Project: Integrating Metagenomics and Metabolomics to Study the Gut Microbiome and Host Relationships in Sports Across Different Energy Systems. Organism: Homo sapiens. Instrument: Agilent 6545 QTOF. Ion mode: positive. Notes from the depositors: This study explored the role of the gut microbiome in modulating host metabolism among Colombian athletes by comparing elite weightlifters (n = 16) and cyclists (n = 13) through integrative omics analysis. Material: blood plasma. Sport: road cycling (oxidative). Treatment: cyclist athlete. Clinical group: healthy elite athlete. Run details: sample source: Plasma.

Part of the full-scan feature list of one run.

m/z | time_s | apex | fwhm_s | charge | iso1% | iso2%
767.536 | 934 | 2.9e3 | 6 | - | - | -
133.101 | 934 | 2.9e3 | 19 | - | - | -
107.085 | 934 | 2.2e3 | 17 | - | - | -
195.123 | 934 | 2.0e3 | 8 | - | - | -
559.398 | 934 | 1.8e3 | 11 | - | - | -
772.035 | 934 | 1.8e3 | 16 | - | - | -
468.421 | 935 | 6.2e3 | 6 | - | - | -
823.530 | 935 | 3.4e3 | 7 | - | - | -
743.534 | 935 | 2.9e3 | 28 | - | - | -
501.394 | 935 | 2.8e3 | 22 | - | - | -
458.348 | 935 | 2.5e3 | 36 | - | - | -
776.528 | 935 | 2.1e3 | 8 | - | - | -
149.046 | 935 | 1.9e3 | 21 | - | - | -
755.606 | 935 | 1.8e3 | 10 | - | - | -
769.675 | 935 | 1.7e3 | 11 | - | - | -
718.633 | 935 | 1.6e3 | 9 | - | - | -
185.078 | 936 | 4.5e3 | 42 | - | - | -
405.373 | 936 | 3.4e3 | 11 | - | - | -
62.929 | 936 | 2.3e3 | 36 | - | - | -
719.600 | 936 | 2.1e3 | 13 | - | - | -
520.407 | 936 | 1.8e3 | 14 | - | - | -
888.516 | 936 | 1.6e3 | 9 | - | - | -
802.538 | 937 | 4.3e3 | 42 | - | - | -
824.473 | 937 | 3.7e3 | 27 | - | - | -
846.629 | 937 | 1.5e3 | 5 | - | - | -
607.456 | 937 | 1.5e3 | 11 | - | - | -
519.137 | 937 | 1.4e3 | 8 | - | - | -
855.583 | 937 | 1.3e3 | 8 | - | - | -
522.425 | 938 | 4.5e3 | 7 | - | - | -
121.029 | 938 | 1.9e3 | 12 | - | - | -
139.112 | 938 | 1.8e3 | 14 | - | - | -
928.479 | 939 | 5.0e3 | 58 | - | - | -
823.514 | 939 | 4.0e3 | 7 | - | - | -
753.579 | 939 | 3.0e3 | 19 | - | - | -
594.483 | 939 | 2.1e3 | 14 | - | - | -
739.569 | 939 | 1.9e3 | 28 | - | - | -
741.642 | 939 | 1.9e3 | 5 | - | - | -
631.455 | 939 | 1.7e3 | 6 | - | - | -
885.505 | 939 | 1.6e3 | 7 | - | - | -
533.457 | 939 | 1.5e3 | 10 | - | - | -
766.653 | 940 | 2.0e3 | 15 | - | - | -
419.353 | 940 | 1.7e3 | 16 | - | - | -
801.617 | 940 | 1.7e3 | 9 | - | - | -
828.682 | 941 | 3.6e3 | 47 | - | - | -
117.091 | 941 | 2.5e3 | 8 | - | - | -
535.473 | 941 | 2.0e3 | 7 | - | - | -
850.608 | 941 | 1.8e3 | 21 | - | - | -
722.538 | 941 | 1.7e3 | 19 | - | - | -
859.592 | 941 | 1.3e3 | 8 | - | - | -
837.675 | 941 | 1.3e3 | 12 | - | - | -
755.576 | 942 | 2.7e3 | 16 | - | - | -
816.637 | 942 | 2.6e3 | 25 | - | - | -
944.454 | 942 | 2.0e3 | 21 | - | - | -
920.457 | 942 | 1.3e3 | 7 | - | - | -
430.383 | 943 | 8.4e3 | 30 | 1 | 45 | -
59.049 | 943 | 4.2e3 | 40 | - | - | -
635.485 | 943 | 3.6e3 | 7 | - | - | -
929.482 | 943 | 3.2e3 | 55 | - | - | -
720.551 | 943 | 2.7e3 | 14 | - | - | -
800.547 | 943 | 2.5e3 | 22 | - | - | -
741.585 | 943 | 1.9e3 | 18 | - | - | -
403.357 | 943 | 1.6e3 | 6 | - | - | -
852.267 | 943 | 1.5e3 | 25 | - | - | -
828.608 | 944 | 6.3e3 | 9 | - | - | -
886.509 | 944 | 2.5e3 | 10 | - | - | -
212.238 | 944 | 1.8e3 | 41 | - | - | -
631.482 | 945 | 1.8e3 | 13 | - | - | -
844.613 | 945 | 1.6e3 | 12 | - | - | -
427.379 | 945 | 1.6e3 | 11 | - | - | -
564.439 | 946 | 7.8e3 | 11 | 1 | 54 | -
619.492 | 946 | 5.1e3 | 18 | 1 | 48 | -
775.637 | 946 | 2.1e3 | 14 | - | - | -
888.488 | 946 | 1.7e3 | 16 | - | - | -
806.427 | 946 | 1.6e3 | 7 | - | - | -
825.620 | 946 | 1.6e3 | 22 | - | - | -
57.935 | 946 | 1.6e3 | 9 | - | - | -
805.500 | 947 | 2.8e3 | 15 | - | - | -
776.575 | 947 | 2.1e3 | 7 | - | - | -
722.555 | 947 | 1.9e3 | 17 | - | - | -
813.775 | 947 | 1.8e3 | 5 | - | - | -
776.609 | 947 | 1.7e3 | 6 | - | - | -
872.548 | 947 | 1.7e3 | 10 | - | - | -
1054.294 | 947 | 1.5e3 | 8 | - | - | -
451.378 | 949 | 6.5e3 | 4 | - | - | -
415.357 | 949 | 6.2e3 | 5 | - | - | -
352.340 | 949 | 2.2e3 | 7 | - | - | -
801.675 | 949 | 2.1e3 | 16 | - | - | -
888.527 | 949 | 1.7e3 | 16 | - | - | -
304.333 | 949 | 1.6e3 | 20 | - | - | -
539.432 | 950 | 5.4e3 | 10 | - | - | -
379.285 | 950 | 4.4e3 | 5 | - | - | -
405.373 | 950 | 3.6e3 | 7 | - | - | -
551.633 | 950 | 1.7e3 | 9 | - | - | -
848.273 | 951 | 6.8e3 | 106 | - | - | -
1055.297 | 951 | 1.4e3 | 5 | - | - | -
774.651 | 952 | 2.6e3 | 23 | - | - | -
139.112 | 952 | 2.5e3 | 20 | - | - | -
429.406 | 952 | 2.1e3 | 7 | - | - | -
114.091 | 953 | 3.7e3 | 12 | - | - | -
198.186 | 953 | 3.7e3 | 14 | - | - | -
